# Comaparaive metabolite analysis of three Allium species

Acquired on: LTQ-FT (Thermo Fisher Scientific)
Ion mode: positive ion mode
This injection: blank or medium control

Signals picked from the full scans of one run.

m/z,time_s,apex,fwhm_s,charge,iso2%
613.164,1487,1.5e4,21,-,-
269.812,1489,1.8e4,40,-,-
357.065,1489,9.9e3,14,-,-
359.751,1490,2.1e4,32,-,-
625.276,1490,9.3e3,11,-,-
558.919,1492,3.3e4,44,-,-
539.625,1492,2.2e4,53,-,-
236.184,1494,4.1e4,97,-,-
208.082,1494,2.2e4,30,-,-
539.604,1494,1.6e4,9,-,-
610.302,1496,1.1e4,12,-,-
358.061,1497,1.5e4,9,-,-
406.923,1497,1.5e4,19,-,-
227.983,1497,1.2e4,34,-,-
384.019,1497,1.1e4,23,-,-
539.146,1499,2.3e4,30,-,-
810.948,1499,1.6e4,52,-,-
223.015,1501,2.6e4,16,-,-
242.074,1501,2.2e4,41,-,-
391.284,1503,1.9e4,17,-,-
225.015,1503,1.5e4,23,-,-
142.098,1504,4.9e4,8,-,-
190.071,1504,2.1e4,28,-,-
333.103,1506,3.4e4,14,-,-
818.411,1506,1.5e4,26,-,-
386.005,1506,9.7e3,30,-,-
558.584,1508,3.8e4,66,-,-
431.080,1508,2.3e4,115,-,-
359.746,1508,1.8e4,23,-,-
182.985,1508,1.7e4,30,-,-
555.181,1510,1.1e4,12,-,-
526.966,1511,1.9e4,32,-,-
223.064,1513,2.5e4,42,-,-
818.912,1513,1.9e4,79,-,-
429.038,1513,1.3e4,21,-,-
386.020,1513,1.3e4,16,-,-
266.232,1515,3.6e4,67,-,-
538.153,1515,1.9e4,26,-,-
282.100,1517,5.0e4,11,-,-
249.206,1517,3.0e4,57,-,-
